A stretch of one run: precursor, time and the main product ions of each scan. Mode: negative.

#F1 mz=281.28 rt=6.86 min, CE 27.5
193.16 / 9, 206.97 / 10, 219.17 / 18, 236.98 / 40, 237.81 / 11, 240.07 / 14, 258.34 / 14, 259.22 / 15, 262.84 / 35, 263.98 / 16, 267.97 / 24, 271.91 / 100, 272.88 / 17, 277.08 / 12

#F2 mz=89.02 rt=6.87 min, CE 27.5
70.89 / 1, 88.94 / 100

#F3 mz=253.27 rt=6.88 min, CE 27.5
179.12 / 5, 180.95 / 4, 191.13 / 5, 208.93 / 10, 224.19 / 5, 226.08 / 6, 231.22 / 13, 234.01 / 13, 234.87 / 100, 236.00 / 9, 240.95 / 4, 243.12 / 14, 244.17 / 35, 253.04 / 25

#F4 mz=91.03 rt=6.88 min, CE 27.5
58.89 / 4, 70.93 / 6, 89.02 / 3, 90.90 / 100

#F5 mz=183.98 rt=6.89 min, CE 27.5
86.87 / 9, 88.95 / 76, 93.18 / 34, 96.19 / 8, 101.04 / 20, 109.12 / 19, 125.04 / 17, 139.06 / 100, 139.81 / 15, 141.28 / 11, 142.85 / 13, 152.97 / 15, 164.93 / 71, 165.90 / 38

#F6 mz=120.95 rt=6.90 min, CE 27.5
76.97 / 4, 120.92 / 100

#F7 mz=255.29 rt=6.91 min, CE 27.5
136.30 / 5, 165.21 / 7, 194.21 / 6, 211.05 / 22, 214.85 / 7, 233.31 / 12, 234.04 / 14, 236.01 / 9, 236.97 / 95, 237.94 / 22, 245.26 / 40, 246.24 / 33, 246.94 / 49, 255.24 / 100

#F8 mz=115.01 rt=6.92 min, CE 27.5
58.98 / 1, 70.92 / 1, 87.01 / 1, 96.91 / 1, 114.94 / 100

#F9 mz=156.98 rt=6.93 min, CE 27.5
100.90 / 1, 112.13 / 1, 112.99 / 7, 116.91 / 1, 124.98 / 1, 126.84 / 1, 127.97 / 1, 138.23 / 3, 139.07 / 6, 157.12 / 100

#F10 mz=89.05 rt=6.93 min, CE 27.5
87.91 / 6, 89.01 / 100

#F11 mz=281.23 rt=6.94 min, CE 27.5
96.75 / 33, 110.94 / 16, 237.06 / 25, 250.11 / 17, 254.91 / 32, 257.84 / 15, 258.81 / 63, 262.25 / 89, 263.12 / 100, 263.80 / 75, 269.29 / 23, 271.05 / 41, 272.04 / 91, 281.48 / 62

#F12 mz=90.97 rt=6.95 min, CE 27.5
58.85 / 8, 70.98 / 8, 88.93 / 4, 90.91 / 100

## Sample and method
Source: Rattus norvegicus
Acquired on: Thermo Q Exactive Orbitrap
Method: negative mode, reversed phase C18-PFP
Material: brain tissue
Sample: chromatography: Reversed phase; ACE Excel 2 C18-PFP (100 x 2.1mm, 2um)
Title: Cocaine administration and withdrawal
Accession: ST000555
